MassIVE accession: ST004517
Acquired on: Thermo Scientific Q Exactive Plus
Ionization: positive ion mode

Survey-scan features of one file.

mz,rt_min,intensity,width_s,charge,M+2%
524.981,9.86,5.4e5,3,-,-
598.353,9.88,1.3e6,6,2,-
365.204,9.88,7.5e5,4,2,-
589.839,9.88,5.3e5,4,2,-
332.185,9.88,4.9e5,4,-,-
535.324,9.89,3.3e6,4,3,-
264.159,9.89,1.1e6,4,1,-
819.509,9.89,5.3e5,4,2,-
536.660,9.90,1.3e6,6,3,-
304.158,9.90,4.5e5,4,-,-
542.335,9.92,3.2e6,6,3,-
800.426,9.92,2.9e6,5,1,10
530.984,9.92,1.4e6,5,3,-
525.310,9.92,9.0e5,6,3,-
470.228,9.92,6.4e5,4,1,-
635.389,9.93,4.1e6,4,2,-
626.876,9.93,1.5e6,4,2,-
429.605,9.93,1.3e6,3,3,-
618.363,9.93,8.6e5,4,2,-
532.319,9.93,7.7e5,7,3,-
452.311,9.93,4.5e5,4,1,-
561.351,9.94,4.1e6,4,3,-
555.676,9.94,4.0e6,3,3,-
550.000,9.94,3.1e6,3,3,-
293.196,9.94,7.1e5,9,1,-
841.523,9.94,5.6e5,4,2,-
620.366,9.96,1.3e6,6,2,-
451.270,9.96,1.2e6,4,2,-
557.011,9.97,3.1e6,6,3,-
551.336,9.97,1.3e6,6,3,-
334.201,9.98,1.2e6,4,1,-
545.660,9.98,1.1e6,4,3,-
539.985,9.98,8.1e5,6,3,-
332.207,9.98,4.5e5,4,-,-
407.279,10.00,1.2e6,5,1,-
387.217,10.00,9.4e5,5,2,-
546.995,10.00,7.7e5,7,3,-
476.212,10.00,7.1e5,4,1,-
468.212,10.00,5.4e5,3,-,-
576.027,10.01,4.1e6,3,3,-
570.351,10.01,4.0e6,3,3,-
657.403,10.01,3.3e6,3,2,-
564.676,10.01,2.8e6,3,3,-
444.280,10.01,2.3e6,5,3,-
648.889,10.01,1.3e6,3,2,-
438.605,10.01,8.3e5,4,3,-
640.376,10.01,6.4e5,3,2,-
423.759,10.01,5.2e5,4,-,-
432.929,10.01,4.7e5,4,3,-
863.536,10.01,4.6e5,4,2,-
431.243,10.02,2.7e6,5,2,-
844.453,10.02,2.0e6,4,1,12
422.730,10.02,1.1e6,5,2,-
414.217,10.02,7.3e5,5,2,-
571.687,10.04,3.4e6,6,3,-
566.011,10.04,1.3e6,6,3,-
560.336,10.04,1.2e6,5,3,-
554.661,10.04,9.7e5,6,3,-
642.379,10.05,1.1e6,6,2,-
262.144,10.05,9.6e5,4,1,-
561.670,10.05,7.3e5,7,3,-
305.186,10.05,5.3e5,4,-,-
590.702,10.06,3.0e6,4,3,-
585.026,10.06,2.9e6,4,3,-
579.351,10.06,2.2e6,4,3,-
473.283,10.06,1.3e6,3,2,-
470.228,10.06,1.2e6,4,1,-
439.022,10.06,7.0e5,4,2,-
434.765,10.06,6.8e5,4,2,-
443.279,10.06,5.1e5,4,2,-
452.043,10.08,8.8e5,4,-,-
451.792,10.08,8.4e5,4,2,-
439.273,10.08,7.5e5,4,-,-
435.016,10.08,6.1e5,4,-,-
442.316,10.08,6.0e5,4,1,-
447.535,10.08,4.8e5,4,2,-
458.955,10.09,4.1e6,4,3,-
384.295,10.09,3.1e6,11,1,3
679.416,10.09,2.2e6,4,2,-
367.269,10.09,1.7e6,10,1,-
453.280,10.09,1.1e6,4,3,-
670.902,10.09,9.8e5,3,2,-
447.604,10.09,7.7e5,3,3,-
662.389,10.09,5.1e5,3,2,-
586.362,10.10,2.9e6,6,3,-
575.011,10.10,1.3e6,5,3,-
580.687,10.10,1.2e6,6,3,-
569.336,10.10,9.0e5,6,3,-
400.717,10.12,5.3e5,5,2,-
391.284,10.13,3.2e6,5,1,-
355.263,10.13,3.1e6,3,1,-
605.377,10.13,3.1e6,3,3,-
599.702,10.13,2.7e6,3,3,-
462.798,10.13,2.6e6,3,2,-
444.743,10.13,2.3e6,4,2,-
463.049,10.13,2.2e6,3,-,-
594.026,10.13,2.0e6,4,3,-
409.231,10.13,1.2e6,6,2,-
436.230,10.13,1.2e6,4,2,-
888.479,10.13,1.1e6,5,1,11
458.542,10.13,1.1e6,3,2,-
450.029,10.13,1.1e6,3,2,-
445.772,10.13,1.1e6,4,2,-
446.023,10.13,1.0e6,3,-,-
454.285,10.13,1.0e6,4,2,-
450.279,10.13,9.8e5,4,-,-
664.392,10.13,9.6e5,6,2,-
454.536,10.13,8.9e5,3,1,-
458.793,10.13,8.9e5,3,-,-
576.346,10.13,7.9e5,6,3,-
907.562,10.13,4.6e5,3,2,-
448.940,10.13,4.5e5,6,3,-
520.238,10.14,9.0e5,4,1,-
398.275,10.14,6.0e5,12,1,-
473.630,10.16,3.8e6,4,3,-
601.037,10.16,3.0e6,6,3,-
701.428,10.16,1.6e6,4,2,-
467.955,10.16,1.2e6,4,3,-
589.686,10.16,1.0e6,5,3,-
595.362,10.16,9.5e5,6,3,-
298.141,10.16,7.0e5,5,-,-
692.915,10.16,7.0e5,4,2,-
495.295,10.17,1.2e6,4,2,-
462.279,10.17,7.9e5,4,3,-
584.012,10.17,7.2e5,6,3,-
591.021,10.17,7.1e5,6,3,-
456.604,10.17,6.0e5,4,3,-
473.804,10.18,4.0e6,3,2,-
474.055,10.18,3.7e6,3,-,-
620.053,10.18,1.9e6,3,3,-
614.377,10.18,1.8e6,4,3,-
608.701,10.18,1.6e6,3,3,-
461.035,10.18,1.5e6,3,2,-
456.778,10.18,1.3e6,3,2,-
469.799,10.18,1.3e6,3,-,-
469.548,10.18,1.2e6,3,2,-
457.029,10.18,1.2e6,3,-,-
465.291,10.18,1.1e6,4,2,-
461.285,10.18,1.1e6,3,-,-
465.542,10.18,1.1e6,3,1,-
474.557,10.18,7.5e5,3,-,-
256.145,10.20,1.3e6,3,2,-
463.615,10.20,6.9e5,6,3,-
686.405,10.20,5.7e5,6,2,-
466.756,10.22,2.2e6,5,2,-
615.712,10.22,2.1e6,6,3,-
458.243,10.22,1.2e6,4,2,-
604.362,10.22,8.6e5,4,3,-
610.037,10.22,8.5e5,6,3,-
598.687,10.22,6.7e5,6,3,-
422.730,10.22,5.8e5,6,2,-
305.186,10.22,5.0e5,3,-,-
932.504,10.22,4.8e5,5,1,-
488.306,10.24,4.2e6,3,3,-
484.811,10.24,4.1e6,4,2,-
485.062,10.24,3.9e6,3,-,-
640.403,10.24,3.6e6,3,3,-
472.041,10.24,1.7e6,4,2,-
629.052,10.24,1.7e6,3,3,-
467.784,10.24,1.7e6,3,-,-
468.035,10.24,1.6e6,3,-,-
480.554,10.24,1.5e6,4,2,-
480.805,10.24,1.5e6,4,-,-
472.292,10.24,1.5e6,4,-,-
634.728,10.24,1.5e6,4,3,-
482.630,10.24,1.5e6,4,3,-
431.243,10.24,1.4e6,6,2,-
476.298,10.24,1.4e6,3,2,-
476.549,10.24,1.4e6,4,-,-
623.377,10.24,1.3e6,4,3,-
476.955,10.24,1.1e6,3,3,-
723.441,10.24,1.1e6,4,2,-
485.563,10.24,9.1e5,3,-,-
471.279,10.24,8.4e5,3,3,-
605.696,10.24,7.2e5,6,3,-
714.928,10.24,5.0e5,3,2,-
376.233,10.24,4.5e5,6,1,-
119.085,10.25,8.3e5,6,-,-
244.145,10.26,4.9e5,3,-,-
630.388,10.28,1.8e6,6,3,-
517.308,10.28,1.0e6,4,2,-
478.290,10.28,9.3e5,6,3,-
477.550,10.28,9.0e5,5,-,-
477.300,10.28,8.5e5,5,2,-
624.712,10.28,6.9e5,6,3,-
619.037,10.28,6.5e5,5,3,-
460.246,10.28,5.4e5,9,2,-
655.079,10.29,2.6e6,4,3,-
483.299,10.29,1.9e6,3,-,-
487.555,10.29,1.8e6,3,-,-
491.561,10.29,1.6e6,3,2,-
483.048,10.29,1.6e6,3,2,-
491.812,10.29,1.6e6,4,-,-
487.305,10.29,1.6e6,4,2,-
478.791,10.29,1.6e6,4,2,-
479.042,10.29,1.5e6,3,2,-
496.569,10.29,1.4e6,3,-,-
649.403,10.29,1.3e6,3,3,-
643.728,10.29,1.2e6,3,3,-
638.052,10.29,8.8e5,3,3,-
